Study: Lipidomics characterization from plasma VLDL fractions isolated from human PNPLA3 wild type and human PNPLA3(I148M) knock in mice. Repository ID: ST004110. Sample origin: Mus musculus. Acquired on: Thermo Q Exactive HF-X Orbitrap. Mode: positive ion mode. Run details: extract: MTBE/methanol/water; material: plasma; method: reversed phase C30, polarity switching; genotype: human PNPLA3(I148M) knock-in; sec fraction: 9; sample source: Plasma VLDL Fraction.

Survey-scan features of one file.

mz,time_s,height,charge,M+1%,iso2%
248.1869,1155,1.5e5,-,-,-
497.4249,1155,1.3e5,-,-,-
381.3406,1156,1.4e5,-,-,-
329.1936,1157,2.4e5,-,-,-
258.1563,1157,1.6e5,-,-,-
496.3852,1157,1.6e5,-,-,-
453.3984,1157,1.5e5,-,-,-
483.2723,1157,1.4e5,-,-,-
740.7020,1157,1.3e5,-,-,-
476.3071,1157,1.3e5,-,-,-
378.3212,1157,1.3e5,-,-,-
438.2281,1157,1.0e5,-,-,-
281.1724,1158,1.3e5,-,-,-
263.1867,1158,1.2e5,-,-,-
549.5369,1159,1.5e5,-,-,-
513.4202,1159,1.3e5,-,-,-
210.0986,1160,1.2e5,-,-,-
477.4785,1161,2.0e5,-,-,-
373.1835,1161,1.7e5,-,-,-
277.2022,1161,1.6e5,-,-,-
406.2933,1161,1.3e5,-,-,-
675.6590,1161,1.2e5,-,-,-
309.1676,1161,1.2e5,-,-,-
211.1442,1161,1.1e5,-,-,-
325.2601,1161,9.5e4,-,-,-
210.0852,1163,1.5e5,-,-,-
262.1133,1163,1.3e5,-,-,-
294.9391,1164,1.8e5,-,-,-
335.9784,1164,1.6e5,-,-,-
329.1571,1164,1.3e5,-,-,-
725.6885,1164,1.2e5,-,-,-
229.1049,1165,1.5e5,-,-,-
343.1540,1165,1.4e5,-,-,-
215.1391,1165,1.4e5,-,-,-
564.5554,1165,1.2e5,-,-,-
341.1119,1165,1.2e5,-,-,-
328.2846,1165,1.2e5,-,-,-
740.5780,1166,1.3e5,-,-,-
294.2280,1166,1.3e5,-,-,-
341.2299,1166,1.2e5,-,-,-
645.6666,1166,1.2e5,-,-,-
282.1920,1167,9.5e4,-,-,-
297.1673,1168,1.6e5,-,-,-
209.1649,1168,1.5e5,-,-,-
535.5027,1168,1.5e5,-,-,-
637.6251,1168,1.4e5,-,-,-
270.1426,1168,1.2e5,-,-,-
257.1146,1168,1.2e5,-,-,-
672.5265,1168,1.2e5,-,-,-
307.1883,1168,1.1e5,-,-,-
263.1868,1168,1.5e5,-,-,-
210.0986,1168,1.0e5,-,-,-
430.3645,1169,1.4e5,-,-,-
251.2231,1169,1.2e5,-,-,-
222.1713,1169,1.2e5,-,-,-
791.6908,1169,1.1e5,-,-,-
265.1325,1171,1.4e5,-,-,-
225.1606,1171,1.1e5,-,-,-
254.1611,1172,1.7e5,-,-,-
407.3349,1172,1.5e5,-,-,-
272.1857,1172,1.5e5,-,-,-
293.2088,1172,1.4e5,-,-,-
333.2399,1172,1.4e5,-,-,-
338.1081,1172,1.3e5,-,-,-
305.1575,1172,1.3e5,-,-,-
289.1167,1172,1.1e5,-,-,-
518.2598,1172,1.0e5,-,-,-
344.1762,1173,3.4e5,-,-,-
237.1335,1173,2.5e5,-,-,-
356.2855,1173,2.0e5,-,-,-
414.2700,1173,1.9e5,-,-,-
634.6336,1173,1.6e5,-,-,-
669.6291,1173,1.3e5,-,-,-
392.2882,1173,1.3e5,-,-,-
688.5221,1173,1.2e5,-,-,-
269.2107,1173,1.1e5,-,-,-
224.1588,1173,1.1e5,-,-,-
285.1671,1174,2.5e5,-,-,-
249.1708,1174,2.3e5,-,-,-
372.2804,1174,1.8e5,-,-,-
313.1984,1174,1.6e5,-,-,-
373.1834,1174,1.5e5,-,-,-
689.6927,1174,1.5e5,-,-,-
335.2191,1174,1.4e5,-,-,-
266.1477,1175,1.4e5,-,-,-
323.2192,1175,1.4e5,-,-,-
302.2337,1175,1.3e5,-,-,-
564.5552,1175,1.3e5,-,-,-
209.1650,1175,1.2e5,-,-,-
510.4041,1175,1.3e5,-,-,-
210.0852,1176,1.4e5,-,-,-
337.1982,1176,1.1e5,-,-,-
766.7179,1177,1.9e5,-,-,-
667.6636,1177,1.4e5,-,-,-
740.7015,1177,1.4e5,-,-,-
217.1197,1177,1.2e5,-,-,-
309.1673,1177,1.2e5,-,-,-
620.5993,1178,1.4e5,-,-,-
378.3210,1179,1.5e5,-,-,-
243.0195,1180,1.5e5,-,-,-
